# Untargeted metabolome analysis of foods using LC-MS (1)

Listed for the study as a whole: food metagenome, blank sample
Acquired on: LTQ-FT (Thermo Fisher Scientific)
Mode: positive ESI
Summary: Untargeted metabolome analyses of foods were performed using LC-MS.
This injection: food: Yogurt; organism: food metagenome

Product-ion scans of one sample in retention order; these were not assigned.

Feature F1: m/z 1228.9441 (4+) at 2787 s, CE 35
# Ion m/z, Abund
1152.2026, 100
1492.0873, 46
1274.3215, 44
1391.5455, 40
1255.3469, 38
1339.5342, 35
1200.1222, 34
1171.8845, 24
1109.0312, 17
1460.9332, 14
1562.1610, 11
1727.3459, 10
1094.7742, 10
1978.7991, 9
1392.4069, 8
1728.1752, 8
1913.2577, 8
1066.2825, 7

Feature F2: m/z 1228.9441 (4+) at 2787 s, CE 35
# Ion m/z, Abund
1151.7725, 100
1491.6423, 75
1254.7930, 62
1339.2188, 57
1391.2206, 57
1273.8154, 54
1199.7710, 37
1171.5266, 35
1973.2513, 30
1727.0126, 26
1461.0529, 25
1987.0343, 22
1985.5789, 20
1963.4371, 20
1982.1573, 20
1561.6917, 18
1108.8885, 18
1927.7125, 13

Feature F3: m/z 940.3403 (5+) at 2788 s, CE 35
# Ion m/z, Abund
1996.0276, 100
1975.1337, 97
1983.4041, 53
1996.8019, 49
1994.1046, 49
1902.3724, 46
1824.3038, 31
1993.0909, 28
1932.6907, 27
1960.5431, 26
917.2493, 26
1988.6276, 22
1968.0608, 22
1118.1744, 21
902.1737, 18
1065.4799, 18
1080.2605, 17
1985.7679, 17

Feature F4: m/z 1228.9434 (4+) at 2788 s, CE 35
# Ion m/z, Abund
1151.7465, 100
1491.5336, 54
1391.2281, 50
1273.8176, 45
1339.1626, 33
1989.5188, 33
1254.7659, 31
1967.6735, 29
1460.8781, 25
1977.8390, 23
1199.7281, 20
1983.2457, 19
1171.5422, 15
1928.3503, 15
1992.0682, 15
1935.2736, 15
1561.5885, 14
1995.1770, 11

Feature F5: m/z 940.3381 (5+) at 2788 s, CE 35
# Ion m/z, Abund
917.0697, 100
887.7178, 78
1080.2905, 77
901.9340, 70
1065.3953, 67
990.1968, 61
1117.8795, 61
1183.2964, 61
1202.2878, 60
1145.5984, 53
894.3680, 34
1151.7850, 24
1974.0900, 19
810.4319, 18
1037.4219, 18
994.4724, 18
1267.4861, 17
1986.1887, 15

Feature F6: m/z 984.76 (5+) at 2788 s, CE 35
# Ion m/z, Abund
960.4884, 100
1044.3027, 83
1119.5823, 71
1152.6367, 68
937.8661, 64
1172.2367, 61
941.8165, 59
956.2321, 55
864.5745, 49
1012.2178, 41
1976.6580, 39
1217.7161, 38
1255.2881, 27
1274.9393, 26
1151.7892, 22
1005.3340, 21
1058.5698, 20
913.6581, 20

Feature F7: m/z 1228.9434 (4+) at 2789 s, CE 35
# Ion m/z, Abund
1151.9027, 100
1152.6227, 84
1391.9122, 83
1492.4596, 80
1255.5029, 66
1274.1975, 61
1339.9812, 49
1200.3011, 44
1171.8756, 39
1339.3555, 32
1491.7721, 31
1109.0571, 24
1461.0170, 21
1274.9016, 18
1391.1969, 18
1562.2887, 17
1989.4768, 16
1993.1814, 16

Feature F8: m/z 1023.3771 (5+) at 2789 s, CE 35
# Ion m/z, Abund
1968.8938, 100
1978.8865, 32
1935.5934, 19
1917.3881, 19
1941.5775, 16
1985.4584, 12
1964.2288, 12
1961.2791, 11
1920.4169, 8
1928.3591, 8
1959.0128, 7
1954.3463, 7
1999.5953, 6
1947.6666, 6
1987.8915, 5
1975.1595, 5
1986.9613, 4
1959.9303, 4

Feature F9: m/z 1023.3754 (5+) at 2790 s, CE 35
# Ion m/z, Abund
1997.6188, 100
1971.8544, 65
1974.8230, 45
1926.5193, 45
1968.2991, 36
1867.7581, 33
1990.0178, 27
1886.2880, 27
1983.0712, 26
1929.6907, 24
1998.5183, 22
1954.1512, 16
1909.9381, 15
1982.0111, 15
1979.9264, 14
1935.5198, 13
1944.2477, 12
1970.9695, 12

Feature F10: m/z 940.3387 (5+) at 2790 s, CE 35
# Ion m/z, Abund
917.1746, 100
1080.2355, 80
1991.8440, 75
1980.6110, 73
887.7385, 62
1117.7644, 61
1065.4482, 52
1963.4584, 49
902.0884, 45
1928.0409, 40
1962.8192, 40
1145.5681, 39
1987.9695, 38
1202.3604, 34
1916.7024, 34
1907.7694, 32
1183.2764, 32
894.4479, 32

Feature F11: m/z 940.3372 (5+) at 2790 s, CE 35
# Ion m/z, Abund
917.1028, 100
1117.8862, 78
1080.2339, 54
902.0928, 51
1065.3374, 45
887.6654, 39
1202.3605, 35
1183.3333, 35
990.0500, 35
1145.5195, 30
894.4883, 23
1985.9265, 21
1037.2640, 20
1983.1663, 20
1999.4259, 19
1951.6744, 18
1997.0023, 16
1151.7979, 12

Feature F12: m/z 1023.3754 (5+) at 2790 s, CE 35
# Ion m/z, Abund
1991.1990, 100
991.7502, 88
1000.3497, 84
1959.4939, 63
1218.8663, 63
1927.1342, 62
1954.5988, 58
1093.8674, 49
1968.8947, 48
1284.1887, 45
1221.9025, 38
914.2831, 36
1980.9713, 34
1094.5571, 34
1006.0002, 32
1169.3732, 30
1962.5868, 29
1936.3182, 29

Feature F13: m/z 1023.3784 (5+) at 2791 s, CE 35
# Ion m/z, Abund
1221.7682, 100
1912.1049, 95
1957.8937, 73
1971.9147, 57
1997.6458, 54
1000.2466, 53
1991.3990, 53
1943.4850, 51
1951.5299, 50
1924.9330, 46
1994.1935, 45
1938.9596, 40
1964.4510, 39
1005.8530, 38
1975.0125, 37
1218.6445, 36
1902.0541, 34
1940.6608, 33

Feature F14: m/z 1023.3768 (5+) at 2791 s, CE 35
# Ion m/z, Abund
1994.9828, 100
1993.9069, 25
1983.9889, 24
1979.6892, 20
1932.4679, 11
1964.9901, 11
1992.8534, 11
1961.6012, 10
1982.1296, 10
1971.6047, 7
1963.0281, 7
1968.1815, 7
1989.5314, 6
1996.4080, 6
1957.0055, 6
1986.9398, 6
1951.9641, 5
1888.3826, 5

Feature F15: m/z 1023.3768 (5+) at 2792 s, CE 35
# Ion m/z, Abund
1093.9678, 100
1000.1606, 81
1169.3630, 72
1982.9896, 64
991.6232, 55
1221.8757, 49
1055.0692, 49
1005.9661, 44
1996.5367, 44
977.6388, 44
1993.0310, 41
1956.5299, 41
1218.6809, 38
1284.1796, 36
914.4371, 32
1970.6799, 31
1881.1749, 30
1951.7692, 27

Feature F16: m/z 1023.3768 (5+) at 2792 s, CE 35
# Ion m/z, Abund
1995.0857, 100
1980.6971, 88
1990.8508, 45
1956.2318, 36
1977.7872, 34
1939.2579, 34
1981.4767, 33
1901.7318, 31
1988.0341, 27
1945.3177, 25
1955.5212, 22
1974.7825, 19
1984.1350, 18
1926.8895, 15
1943.3040, 14
1972.9703, 12
1740.1229, 11
1989.9237, 10

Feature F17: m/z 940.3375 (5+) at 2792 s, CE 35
# Ion m/z, Abund
1993.4294, 100
1995.8407, 69
1080.1677, 46
901.9111, 24
1985.1134, 23
917.1543, 20
1117.9312, 17
1998.8146, 17
887.8880, 17
1183.3193, 15
1965.9554, 15
1977.8737, 15
1065.3109, 14
1202.3716, 14
1975.1189, 12
1866.7914, 11
1829.9377, 11
1996.6320, 11

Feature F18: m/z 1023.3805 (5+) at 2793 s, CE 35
# Ion m/z, Abund
1942.1125, 100
1854.4906, 87
1969.4763, 86
1218.8029, 65
1999.4050, 62
1967.5255, 55
1006.0532, 53
1989.1034, 47
1985.2175, 45
1000.1892, 42
1991.2855, 41
963.5583, 41
1093.8729, 38
1902.8005, 35
1169.4955, 35
1221.9421, 34
991.6183, 33
1960.7513, 32

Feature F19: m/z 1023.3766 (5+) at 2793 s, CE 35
# Ion m/z, Abund
1910.9567, 100
1998.8131, 62
1956.8640, 50
1970.3484, 39
1872.5734, 37
1932.1771, 31
1917.4401, 30
1900.4464, 28
1967.1490, 25
1986.6605, 24
1990.5638, 23
1960.1200, 21
1930.1531, 21
1877.8567, 20
1987.7692, 19
1957.6830, 17
1999.9320, 17
1974.3209, 16

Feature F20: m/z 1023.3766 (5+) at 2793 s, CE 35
# Ion m/z, Abund
1094.0620, 100
1000.2897, 90
1169.3276, 80
1221.7206, 70
1218.6738, 62
991.6890, 53
977.6520, 46
1005.8428, 45
1284.1970, 35
1965.5421, 33
914.1543, 30
1321.7383, 30
1054.7120, 26
1340.7710, 21
1151.6748, 19
730.9603, 18
1078.4946, 18
1982.0710, 17

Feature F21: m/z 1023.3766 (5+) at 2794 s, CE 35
# Ion m/z, Abund
1934.7522, 100
1991.0779, 76
1982.2836, 53
1979.7201, 50
1981.2068, 33
1951.9163, 31
1995.1062, 25
1983.0920, 24
1921.4515, 23
1987.3083, 20
1937.7372, 20
1953.9774, 19
1985.4520, 18
1909.8824, 15
1924.7098, 13
1880.2166, 12
1943.0398, 12
1942.2976, 12

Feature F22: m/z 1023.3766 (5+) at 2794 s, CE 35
# Ion m/z, Abund
1000.3751, 100
1094.1484, 94
1169.4449, 63
1222.1262, 53
1218.8157, 51
991.7467, 49
1006.0079, 39
977.6622, 34
1322.0222, 34
1055.0332, 28
914.4023, 26
1340.9620, 23
1284.0398, 21
1981.6315, 21
1133.1064, 21
1078.5233, 16
1175.6094, 14
1284.6858, 13

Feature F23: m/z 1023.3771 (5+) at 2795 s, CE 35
# Ion m/z, Abund
1918.1630, 100
1988.5734, 87
1990.7816, 84
1986.6100, 74
1994.8265, 68
1961.7789, 49
1976.6656, 46
1975.7355, 36
1983.2260, 34
1915.5829, 29
1810.0247, 28
1977.3704, 26
1953.5641, 25
1968.3553, 22
1904.8180, 20
1947.8097, 19
1902.9418, 17
1993.5697, 17

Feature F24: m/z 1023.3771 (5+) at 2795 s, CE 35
# Ion m/z, Abund
1094.1814, 100
1000.3042, 95
1169.4153, 79
991.6997, 56
1222.0468, 50
1219.1050, 49
977.7759, 47
1055.0729, 37
1133.0396, 36
1994.5409, 35
1005.8833, 30
1078.9768, 30
914.4639, 27
1340.9871, 22
1985.8468, 19
1322.1205, 19
1218.4692, 18
1974.4369, 17

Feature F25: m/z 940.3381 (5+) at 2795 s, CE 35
# Ion m/z, Abund
917.0000, 100
902.1424, 72
1117.9226, 70
887.6795, 61
990.0578, 60
1065.3999, 59
1145.6377, 57
1183.2789, 50
1080.1378, 46
1202.1982, 37
1988.2677, 29
859.3918, 22
994.4286, 22
1037.1484, 21
894.4635, 20
1080.7955, 18
917.7285, 17
898.7588, 17

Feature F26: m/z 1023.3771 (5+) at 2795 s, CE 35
# Ion m/z, Abund
1094.3748, 100
1169.5356, 95
1000.4998, 82
1222.0981, 63
991.8903, 63
977.9067, 50
1218.8380, 49
914.5590, 48
1006.1405, 48
1055.0304, 42
1284.3846, 30
1996.5731, 29
1078.6971, 27
1340.9945, 26
1219.5005, 26
1175.8337, 24
1133.0862, 23
1321.7567, 21

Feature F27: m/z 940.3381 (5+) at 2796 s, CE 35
# Ion m/z, Abund
917.1707, 100
1117.9735, 58
902.1649, 50
887.8253, 47
990.2122, 37
1202.4109, 37
1183.3574, 34
1065.4369, 33
1080.0520, 31
1145.7134, 28
1945.1580, 24
1080.6597, 24
810.4719, 18
894.5422, 15
994.5725, 14
859.6785, 12
1151.7051, 12
1037.1407, 11

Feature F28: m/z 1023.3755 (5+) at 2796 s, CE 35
# Ion m/z, Abund
1169.4446, 100
1221.9883, 98
1094.0262, 85
1000.4292, 79
1218.8131, 74
991.8501, 72
977.7192, 61
1055.1079, 42
914.4734, 42
1284.1543, 36
1078.6812, 34
1321.9886, 31
1094.7539, 31
1340.7572, 30
1006.3707, 28
1988.0758, 24
1994.6771, 24
1970.2473, 22

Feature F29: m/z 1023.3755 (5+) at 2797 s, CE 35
# Ion m/z, Abund
1094.2509, 100
1169.5642, 81
1222.1001, 52
1000.4177, 50
1219.0199, 42
977.9293, 38
1284.5164, 35
991.8617, 34
1006.1228, 33
1994.5588, 33
914.5757, 30
1055.1040, 26
1321.8873, 19
1133.4347, 17
1340.8778, 16
1078.7642, 14
1175.9374, 13
963.8083, 11

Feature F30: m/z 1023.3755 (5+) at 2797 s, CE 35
# Ion m/z, Abund
1994.5656, 100
1983.7477, 70
1998.9060, 34
1980.6442, 20
1967.3014, 14
1996.2645, 11
1898.7714, 9
1992.5520, 8
1949.1757, 8
994.7778, 8
1789.5673, 8
1919.8810, 5
1971.6404, 4
1901.8544, 4
1958.8669, 4
1982.6583, 4
1987.9576, 3
1935.5397, 3
